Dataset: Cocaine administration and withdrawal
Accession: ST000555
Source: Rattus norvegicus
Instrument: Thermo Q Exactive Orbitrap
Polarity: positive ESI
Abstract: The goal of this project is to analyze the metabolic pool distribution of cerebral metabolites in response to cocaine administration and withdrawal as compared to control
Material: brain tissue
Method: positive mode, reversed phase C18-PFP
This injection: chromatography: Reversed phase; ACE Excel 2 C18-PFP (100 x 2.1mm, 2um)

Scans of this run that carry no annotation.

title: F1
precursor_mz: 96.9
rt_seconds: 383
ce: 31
mz: [54.8,55.4,69.2,79.0,96.9]
intensity: [9.9,4.1,100.0,73.0,7.1]

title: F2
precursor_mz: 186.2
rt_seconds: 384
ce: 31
mz: [110.1,126.1,139.1,140.1,153.9,157.0,167.1,168.1,169.0,170.1]
intensity: [97.2,19.6,16.7,13.8,68.3,23.1,100.0,59.4,69.8,33.9]

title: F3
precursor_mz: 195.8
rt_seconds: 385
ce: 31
mz: [164.1]
intensity: [100.0]

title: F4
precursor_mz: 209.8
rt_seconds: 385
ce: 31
mz: [139.1,163.0,164.1,167.1,176.9,177.9,180.0,182.0,191.1,192.0]
intensity: [11.0,10.7,8.3,12.8,8.0,100.0,4.1,6.2,7.6,6.7]

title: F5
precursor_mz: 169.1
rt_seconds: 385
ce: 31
mz: [107.1,109.1,123.1,125.2,136.3,137.0,140.2,141.1,151.0,152.0]
intensity: [4.9,5.8,15.8,4.7,4.3,39.1,5.6,43.1,100.0,8.0]

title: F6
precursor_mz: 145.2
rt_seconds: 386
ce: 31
mz: [85.1,86.2,99.1,103.2,127.0]
intensity: [61.9,3.4,20.8,3.4,100.0]

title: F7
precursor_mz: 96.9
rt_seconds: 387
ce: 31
mz: [55.2,68.6,69.3,79.1]
intensity: [40.8,12.8,46.5,100.0]

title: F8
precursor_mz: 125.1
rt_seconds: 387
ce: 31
mz: [93.1,107.1,125.0]
intensity: [10.5,100.0,10.3]

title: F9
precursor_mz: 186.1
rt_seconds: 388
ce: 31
mz: [110.1,139.1,141.1,142.9,153.9,157.0,167.1,168.2,169.1,170.0]
intensity: [82.4,15.6,14.1,25.3,46.6,27.9,100.0,72.6,77.9,52.8]

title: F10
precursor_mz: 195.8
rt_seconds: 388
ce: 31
mz: [164.0]
intensity: [100.0]

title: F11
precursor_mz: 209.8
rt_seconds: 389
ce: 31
mz: [139.1,163.0,164.0,167.1,177.2,178.0,180.0,182.0,191.1,192.1]
intensity: [13.0,13.5,6.5,11.3,10.5,100.0,5.0,3.8,6.8,6.5]

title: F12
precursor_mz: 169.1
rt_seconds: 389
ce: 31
mz: [107.1,109.1,123.1,126.2,136.9,140.1,141.1,150.2,151.1,152.1]
intensity: [7.1,6.8,14.9,4.4,37.6,6.9,47.9,14.0,100.0,10.3]

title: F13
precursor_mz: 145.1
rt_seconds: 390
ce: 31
mz: [85.1,86.2,98.3,99.1,103.2,127.0]
intensity: [51.7,3.8,2.2,22.2,3.2,100.0]

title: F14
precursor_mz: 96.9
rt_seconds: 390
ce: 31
mz: [55.2,68.1,69.1,79.0]
intensity: [5.3,3.1,16.5,100.0]

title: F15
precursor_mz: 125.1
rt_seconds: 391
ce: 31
mz: [93.1,107.1,125.0]
intensity: [8.8,100.0,8.5]

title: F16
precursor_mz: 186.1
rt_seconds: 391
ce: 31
mz: [110.1,123.1,139.2,143.1,154.1,157.0,167.0,168.1,169.0,170.0]
intensity: [89.9,14.8,17.1,17.0,29.2,25.4,100.0,51.3,88.8,76.7]

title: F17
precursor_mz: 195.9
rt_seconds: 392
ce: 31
mz: [164.1]
intensity: [100.0]

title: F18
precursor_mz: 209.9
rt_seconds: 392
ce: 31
mz: [139.1,163.0,164.1,167.1,177.9,180.0,182.1,191.0,192.0]
intensity: [9.2,9.9,7.2,9.3,100.0,3.2,3.1,4.8,4.7]

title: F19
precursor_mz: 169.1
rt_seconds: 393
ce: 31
mz: [107.1,109.1,123.1,125.1,137.0,140.1,141.1,150.2,151.1,152.0]
intensity: [8.0,4.7,17.4,4.3,25.1,7.2,44.1,14.0,100.0,9.0]

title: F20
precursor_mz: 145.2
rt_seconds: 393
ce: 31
mz: [85.1,86.2,99.2,103.2,127.0,128.2]
intensity: [53.5,3.6,21.7,2.8,100.0,2.2]

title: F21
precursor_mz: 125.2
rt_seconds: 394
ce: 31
mz: [93.0,107.0,125.0]
intensity: [11.7,100.0,10.6]

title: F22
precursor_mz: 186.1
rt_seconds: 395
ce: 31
mz: [110.1,123.0,139.1,143.1,154.0,157.1,167.1,168.2,169.1,170.0]
intensity: [75.4,16.3,15.3,16.9,28.6,25.7,100.0,57.8,71.5,90.6]

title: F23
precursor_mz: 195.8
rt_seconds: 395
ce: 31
mz: [164.0]
intensity: [100.0]

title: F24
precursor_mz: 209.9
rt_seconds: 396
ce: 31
mz: [139.0,163.1,164.0,167.1,177.9,180.0,181.2,182.1,191.1,192.1]
intensity: [7.3,10.1,6.5,8.0,100.0,3.0,2.0,2.3,3.8,3.6]

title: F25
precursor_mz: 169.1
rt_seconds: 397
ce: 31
mz: [107.1,109.1,123.2,124.2,137.0,140.1,141.1,150.2,151.1,152.1]
intensity: [7.6,6.4,15.8,3.0,18.6,6.1,48.4,15.8,100.0,7.4]

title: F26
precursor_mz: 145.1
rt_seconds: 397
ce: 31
mz: [85.1,86.1,98.3,99.1,103.2,127.1]
intensity: [61.4,3.5,2.5,22.5,3.6,100.0]

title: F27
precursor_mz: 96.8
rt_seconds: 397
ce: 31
mz: [55.2,69.2,79.0]
intensity: [6.4,7.4,100.0]

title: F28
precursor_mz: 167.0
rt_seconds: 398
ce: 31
mz: [120.0,121.1,123.1,133.9,135.0,138.0,139.1,148.3,149.1,150.1]
intensity: [26.9,37.6,10.9,9.7,100.0,12.4,19.7,13.7,48.0,8.1]

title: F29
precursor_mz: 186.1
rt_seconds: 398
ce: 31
mz: [110.1,123.2,139.1,143.0,153.9,157.1,167.1,168.2,169.1,170.0]
intensity: [74.4,16.9,19.9,17.2,25.4,22.2,97.5,65.1,100.0,98.4]

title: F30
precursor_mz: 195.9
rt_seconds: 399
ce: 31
mz: [164.1]
intensity: [100.0]

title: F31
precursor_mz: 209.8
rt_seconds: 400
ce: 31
mz: [139.2,163.0,164.0,167.2,178.0,179.9,182.1,191.1,192.1]
intensity: [8.1,10.4,7.1,7.7,100.0,2.1,2.6,4.6,3.8]

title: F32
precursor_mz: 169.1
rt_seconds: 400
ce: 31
mz: [107.2,109.2,123.2,137.1,140.1,141.1,149.0,150.2,151.1,152.1]
intensity: [8.4,5.4,16.5,11.9,5.0,44.2,3.8,16.8,100.0,6.8]

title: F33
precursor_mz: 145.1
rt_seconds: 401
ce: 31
mz: [85.1,86.2,99.1,103.2,127.0]
intensity: [61.4,4.0,23.4,2.8,100.0]

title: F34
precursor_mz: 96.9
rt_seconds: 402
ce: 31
mz: [55.2,69.2,79.1,97.1]
intensity: [2.7,8.0,100.0,4.6]

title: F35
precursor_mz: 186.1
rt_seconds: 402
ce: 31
mz: [110.1,123.1,139.1,143.0,154.1,157.1,167.1,168.2,169.1,170.0]
intensity: [64.0,18.4,14.2,19.2,14.7,32.0,97.2,54.0,78.4,100.0]

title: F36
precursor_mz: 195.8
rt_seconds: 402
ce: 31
mz: [164.0,178.0]
intensity: [100.0,2.2]

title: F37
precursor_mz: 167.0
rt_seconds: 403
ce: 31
mz: [120.1,121.2,123.2,125.2,134.0,135.0,138.2,139.1,148.0,149.1]
intensity: [51.3,63.4,17.4,11.7,12.6,89.3,23.6,24.0,14.7,100.0]

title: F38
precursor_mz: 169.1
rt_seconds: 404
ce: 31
mz: [107.1,109.2,122.3,123.2,137.0,140.3,141.1,150.4,151.1,152.2]
intensity: [7.3,7.7,2.6,17.8,12.8,7.1,52.6,17.1,100.0,9.5]

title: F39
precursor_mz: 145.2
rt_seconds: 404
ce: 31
mz: [85.1,86.1,98.3,99.1,102.1,103.2,127.0]
intensity: [62.7,3.9,2.6,21.4,2.1,3.6,100.0]

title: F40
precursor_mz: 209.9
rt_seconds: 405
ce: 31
mz: [139.1,163.0,164.0,167.0,177.9,180.1,181.9,191.1,192.1,195.7]
intensity: [7.9,11.6,6.9,7.9,100.0,2.7,3.4,3.6,4.5,2.2]

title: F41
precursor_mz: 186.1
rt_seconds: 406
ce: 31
mz: [110.1,120.0,123.2,139.1,143.1,157.1,167.1,168.2,169.1,170.0]
intensity: [56.9,11.2,12.0,14.3,16.3,18.5,73.3,49.2,62.0,100.0]

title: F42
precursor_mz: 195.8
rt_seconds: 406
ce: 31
mz: [164.0,177.0,178.0]
intensity: [100.0,3.0,3.9]

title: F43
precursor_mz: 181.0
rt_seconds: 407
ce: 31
mz: [132.3,133.2,134.2,135.2,149.0,152.1,153.1,162.1,163.1,164.2]
intensity: [4.7,57.2,100.0,23.6,92.4,7.7,3.5,11.0,24.1,3.4]

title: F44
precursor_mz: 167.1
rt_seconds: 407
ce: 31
mz: [120.1,121.1,123.1,125.2,135.0,138.2,139.2,148.1,149.0,150.2]
intensity: [56.2,80.6,23.3,13.2,57.1,24.6,36.6,16.7,100.0,15.6]

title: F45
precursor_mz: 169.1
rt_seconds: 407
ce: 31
mz: [107.1,109.1,123.1,133.2,136.9,140.3,141.2,150.2,151.1,152.2]
intensity: [5.6,5.9,16.2,2.7,8.2,6.5,41.4,13.0,100.0,7.8]

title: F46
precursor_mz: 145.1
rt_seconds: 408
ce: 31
mz: [85.1,86.1,99.2,102.0,103.1,127.0]
intensity: [59.5,4.4,20.3,2.0,3.3,100.0]

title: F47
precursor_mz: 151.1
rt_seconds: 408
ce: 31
mz: [93.1,105.1,107.1,109.1,122.1,123.1,124.2,131.9,133.0,134.1]
intensity: [12.0,7.2,100.0,59.3,11.8,76.7,6.7,83.8,87.9,6.8]

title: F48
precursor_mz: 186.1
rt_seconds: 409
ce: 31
mz: [110.1,120.1,123.1,139.1,143.1,157.1,167.1,168.2,169.1,170.0]
intensity: [45.5,15.3,14.5,14.5,15.5,16.8,65.4,42.3,74.0,100.0]

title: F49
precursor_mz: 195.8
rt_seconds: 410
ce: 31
mz: [149.0,151.1,154.2,163.9,177.1,178.0,179.1]
intensity: [2.3,2.2,2.2,100.0,3.9,6.9,2.1]

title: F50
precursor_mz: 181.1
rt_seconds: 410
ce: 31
mz: [133.1,134.1,135.1,149.0,152.1,153.1,161.0,162.0,163.0,164.1]
intensity: [61.0,100.0,24.8,65.7,7.7,2.9,2.4,9.7,24.1,3.6]

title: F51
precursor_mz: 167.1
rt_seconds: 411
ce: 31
mz: [107.2,120.1,121.2,123.2,135.0,138.1,139.1,148.2,149.1,150.1]
intensity: [15.5,60.9,83.5,17.8,36.6,23.7,34.7,21.8,100.0,12.6]

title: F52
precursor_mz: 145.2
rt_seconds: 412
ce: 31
mz: [85.1,86.2,98.2,99.1,103.2,127.1]
intensity: [64.4,4.1,2.0,23.2,4.1,100.0]

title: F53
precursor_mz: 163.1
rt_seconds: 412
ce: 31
mz: [89.1,107.1,117.1,118.0,130.0,132.0,133.9,144.0,145.0,146.0]
intensity: [28.3,100.0,16.4,13.3,9.7,68.7,42.3,9.2,23.6,9.7]

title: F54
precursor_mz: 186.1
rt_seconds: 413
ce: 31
mz: [110.1,120.1,123.1,139.1,143.0,157.1,167.1,168.1,169.0,170.0]
intensity: [43.5,11.2,14.9,12.1,21.5,13.8,58.0,31.0,65.8,100.0]

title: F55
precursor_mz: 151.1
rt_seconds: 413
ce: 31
mz: [91.1,93.1,105.2,107.1,109.2,122.1,123.1,131.9,133.0,134.2]
intensity: [5.1,8.8,4.6,81.8,48.5,9.7,56.1,100.0,63.8,4.2]

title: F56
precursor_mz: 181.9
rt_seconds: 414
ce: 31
mz: [133.1,134.1,135.1,136.1,149.1,150.0,154.2,162.0,163.2,164.0]
intensity: [48.2,100.0,41.4,5.2,13.1,2.9,8.1,3.8,11.8,14.3]

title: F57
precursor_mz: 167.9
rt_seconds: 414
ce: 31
mz: [121.1,122.2,123.1,125.1,135.0,139.2,140.1,149.0,150.0,151.1]
intensity: [29.2,9.9,9.1,6.1,7.8,18.9,16.6,29.4,100.0,16.6]

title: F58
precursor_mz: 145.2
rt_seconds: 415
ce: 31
mz: [85.1,86.1,99.2,102.0,103.2,127.0]
intensity: [66.7,4.1,23.5,2.9,3.6,100.0]

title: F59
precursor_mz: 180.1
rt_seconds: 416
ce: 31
mz: [132.3,133.2,134.1,135.1,146.9,151.0,152.1,161.3,162.1,163.2]
intensity: [8.1,76.7,83.3,21.6,5.6,47.6,21.4,18.1,51.7,100.0]

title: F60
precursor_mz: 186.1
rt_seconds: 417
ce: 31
mz: [104.1,110.1,123.1,139.1,143.0,157.1,167.1,168.2,169.1,170.1]
intensity: [11.8,44.4,11.9,15.1,16.1,16.3,64.6,40.1,58.9,100.0]

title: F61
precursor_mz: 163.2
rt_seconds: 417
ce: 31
mz: [89.1,107.1,117.1,118.0,119.1,132.0,133.9,135.1,145.1,146.0]
intensity: [27.0,100.0,23.2,17.9,9.6,71.7,47.1,8.8,24.8,35.5]

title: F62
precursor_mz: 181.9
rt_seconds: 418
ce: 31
mz: [133.1,134.1,135.1,136.2,149.0,154.1,162.0,163.3,164.0,165.0]
intensity: [50.3,100.0,42.0,5.6,7.8,5.9,3.1,13.9,21.4,2.3]

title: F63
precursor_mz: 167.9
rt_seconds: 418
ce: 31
mz: [107.2,121.1,122.1,123.1,125.2,139.0,140.1,149.3,150.1,151.2]
intensity: [9.0,43.9,14.1,12.5,8.7,30.9,22.1,59.1,100.0,26.0]

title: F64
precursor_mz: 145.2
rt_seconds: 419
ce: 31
mz: [85.1,86.2,99.1,102.0,103.1,127.0]
intensity: [71.2,4.1,19.7,3.3,4.4,100.0]

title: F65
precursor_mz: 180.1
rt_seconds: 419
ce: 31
mz: [132.3,133.1,134.1,135.1,147.0,151.0,152.2,161.0,162.0,163.1]
intensity: [11.6,69.6,76.1,18.0,7.4,55.5,22.3,14.9,52.4,100.0]

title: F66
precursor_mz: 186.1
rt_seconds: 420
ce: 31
mz: [110.1,120.1,123.2,139.1,142.9,157.1,167.1,168.2,169.1,170.0]
intensity: [43.0,15.0,12.1,10.9,22.1,13.8,62.3,46.6,57.1,100.0]

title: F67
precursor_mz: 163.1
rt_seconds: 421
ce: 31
mz: [89.0,101.1,107.1,117.1,119.0,132.0,134.0,144.0,145.1,145.9]
intensity: [27.6,6.4,100.0,15.7,7.7,23.8,13.9,8.8,22.5,22.5]

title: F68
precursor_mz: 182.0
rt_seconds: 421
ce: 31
mz: [133.1,134.1,135.1,136.1,149.1,154.2,162.0,163.2,164.0,165.1]
intensity: [46.8,100.0,43.2,7.0,2.7,7.5,3.4,13.4,31.1,3.5]

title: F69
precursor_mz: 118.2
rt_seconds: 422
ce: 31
mz: [59.1,71.2,72.2,75.0,76.2,90.1,99.1,100.1,101.1,118.2]
intensity: [6.5,6.4,100.0,16.8,5.7,10.1,14.0,47.2,14.0,13.7]

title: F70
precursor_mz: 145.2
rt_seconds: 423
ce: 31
mz: [85.1,86.1,99.1,102.0,103.1,127.1]
intensity: [72.9,4.1,22.3,3.9,4.5,100.0]

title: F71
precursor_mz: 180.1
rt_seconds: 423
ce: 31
mz: [132.3,133.1,134.2,135.1,145.0,150.9,152.1,161.2,162.1,163.1]
intensity: [8.7,72.8,75.9,22.9,5.1,45.1,22.9,17.4,59.7,100.0]

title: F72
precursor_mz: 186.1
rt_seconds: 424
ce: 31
mz: [110.1,120.1,123.2,139.2,143.0,157.1,167.1,168.2,169.1,170.0]
intensity: [41.6,11.8,11.6,13.1,23.3,12.9,49.4,36.3,54.7,100.0]

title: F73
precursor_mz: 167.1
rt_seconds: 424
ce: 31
mz: [107.2,120.1,121.1,123.1,125.1,138.2,139.1,148.4,149.1,150.1]
intensity: [15.2,49.1,100.0,16.5,15.8,23.0,50.0,21.7,88.5,27.5]

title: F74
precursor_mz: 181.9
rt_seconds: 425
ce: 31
mz: [133.2,134.2,135.1,136.2,153.1,154.1,162.0,163.3,164.0,165.1]
intensity: [50.0,100.0,43.0,6.0,3.4,7.5,3.6,12.3,31.6,3.1]

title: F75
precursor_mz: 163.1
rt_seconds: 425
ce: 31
mz: [89.1,107.1,117.1,119.0,132.1,134.0,135.0,144.0,145.1,146.0]
intensity: [28.4,100.0,17.0,9.1,13.8,7.8,6.5,11.1,24.9,34.6]

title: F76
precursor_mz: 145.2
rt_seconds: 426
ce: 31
mz: [85.1,86.1,99.2,102.0,103.2,127.0]
intensity: [82.5,4.2,19.1,4.4,4.2,100.0]

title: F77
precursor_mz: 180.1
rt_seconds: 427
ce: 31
mz: [132.1,133.1,134.1,135.2,151.0,152.1,161.2,162.0,163.1,165.1]
intensity: [8.1,70.3,68.2,16.4,46.7,26.4,18.7,50.9,100.0,4.9]

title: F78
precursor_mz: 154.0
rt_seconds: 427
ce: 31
mz: [93.2,95.1,107.1,109.1,121.1,125.1,126.1,135.3,136.0,137.1]
intensity: [5.4,11.9,8.0,16.3,5.7,9.3,4.6,65.6,100.0,4.0]

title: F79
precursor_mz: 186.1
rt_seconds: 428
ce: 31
mz: [110.1,120.1,123.1,139.1,142.9,157.1,167.0,168.2,169.1,170.0]
intensity: [38.5,10.0,10.4,14.0,21.5,13.3,53.4,32.7,42.4,100.0]

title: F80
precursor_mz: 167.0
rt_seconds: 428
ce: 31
mz: [105.1,107.1,120.2,121.1,123.1,138.1,139.1,148.1,149.1,150.1]
intensity: [15.0,15.1,70.5,100.0,21.7,28.0,44.6,21.1,92.3,11.8]

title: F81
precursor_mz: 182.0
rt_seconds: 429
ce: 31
mz: [133.1,134.2,135.1,136.1,153.1,154.1,162.0,163.2,164.0,165.0]
intensity: [48.1,100.0,37.7,6.6,3.2,6.0,3.8,13.7,38.9,2.3]

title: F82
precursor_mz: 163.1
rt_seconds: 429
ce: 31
mz: [89.1,101.0,107.1,117.1,119.1,132.0,135.1,144.0,145.1,145.9]
intensity: [29.1,7.9,100.0,18.5,7.0,9.8,6.7,13.3,27.9,37.2]

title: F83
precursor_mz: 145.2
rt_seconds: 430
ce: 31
mz: [85.1,86.2,99.1,102.0,103.1,127.0,128.0]
intensity: [80.2,5.3,20.8,4.0,4.0,100.0,2.2]

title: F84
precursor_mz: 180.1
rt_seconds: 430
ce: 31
mz: [132.1,133.1,134.1,135.2,150.5,151.1,152.2,161.2,162.0,163.1]
intensity: [8.2,62.8,57.5,15.0,5.7,31.3,17.7,20.8,56.4,100.0]

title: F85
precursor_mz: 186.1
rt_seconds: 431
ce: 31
mz: [104.2,110.1,120.0,139.1,142.9,157.1,167.1,168.2,169.1,170.0]
intensity: [9.9,42.6,10.1,12.7,24.7,12.5,58.2,28.2,52.3,100.0]

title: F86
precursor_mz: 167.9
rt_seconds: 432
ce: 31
mz: [107.1,121.1,122.1,123.1,125.1,139.2,140.2,149.0,150.0,151.1]
intensity: [11.6,58.8,19.0,16.8,15.3,35.1,30.5,64.8,100.0,30.2]

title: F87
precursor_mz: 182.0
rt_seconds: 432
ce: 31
mz: [133.2,134.2,135.1,136.2,153.1,154.1,162.1,163.2,164.0,165.1]
intensity: [51.0,100.0,42.0,4.9,2.5,7.0,4.0,15.2,33.3,2.4]

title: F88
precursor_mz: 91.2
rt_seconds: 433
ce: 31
mz: [73.2]
intensity: [100.0]

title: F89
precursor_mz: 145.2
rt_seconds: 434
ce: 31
mz: [85.1,86.1,98.2,99.1,102.1,103.1,127.0]
intensity: [87.0,5.7,2.4,18.8,3.4,5.2,100.0]

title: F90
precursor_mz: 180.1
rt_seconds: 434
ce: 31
mz: [132.1,133.1,134.1,135.2,145.0,150.9,152.1,161.2,162.0,163.0]
intensity: [5.8,52.1,56.2,11.0,5.5,33.5,19.4,16.7,52.5,100.0]

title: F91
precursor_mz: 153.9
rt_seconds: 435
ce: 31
mz: [93.1,95.2,107.1,108.2,109.2,121.1,125.1,126.0,135.1,136.0]
intensity: [5.9,9.1,10.0,2.6,13.9,5.6,6.0,3.4,42.8,100.0]

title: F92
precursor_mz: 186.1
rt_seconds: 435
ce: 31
mz: [110.1,120.1,123.1,139.1,142.9,157.0,167.1,168.2,169.1,170.0]
intensity: [42.8,16.0,14.4,15.6,24.3,12.8,62.8,37.3,68.2,100.0]

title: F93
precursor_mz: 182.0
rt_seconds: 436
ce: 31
mz: [133.2,134.1,135.1,136.1,153.0,154.1,162.0,163.2,164.0,165.1]
intensity: [56.6,100.0,43.9,6.0,3.5,7.5,3.4,13.2,43.4,2.9]

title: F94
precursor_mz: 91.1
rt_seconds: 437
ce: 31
mz: [72.2,73.2]
intensity: [3.3,100.0]

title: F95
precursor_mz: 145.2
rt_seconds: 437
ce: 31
mz: [85.1,86.2,98.3,99.1,102.0,103.2,127.0]
intensity: [96.8,5.0,2.3,17.1,3.8,4.9,100.0]

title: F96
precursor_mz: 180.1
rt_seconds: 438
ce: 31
mz: [132.2,133.1,134.1,135.2,151.0,152.1,161.2,162.1,163.1,165.1]
intensity: [8.5,66.9,70.9,16.1,38.9,18.6,20.9,73.5,100.0,6.3]

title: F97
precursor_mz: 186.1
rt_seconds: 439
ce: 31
mz: [104.1,110.1,120.0,139.1,142.9,157.2,167.1,168.2,169.1,170.0]
intensity: [11.4,41.4,13.6,12.4,20.5,12.5,52.6,36.8,46.0,100.0]

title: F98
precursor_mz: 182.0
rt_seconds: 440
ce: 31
mz: [133.2,134.1,135.1,136.2,153.0,154.2,162.0,163.2,164.0,165.1]
intensity: [54.5,100.0,40.1,6.4,3.0,7.1,4.8,12.6,36.3,2.6]

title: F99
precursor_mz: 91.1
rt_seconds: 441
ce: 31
mz: [72.3,73.2]
intensity: [13.1,100.0]

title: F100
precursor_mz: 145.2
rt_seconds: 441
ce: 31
mz: [85.1,86.2,99.1,102.0,103.1,127.0]
intensity: [100.0,6.1,17.0,3.6,5.5,98.8]
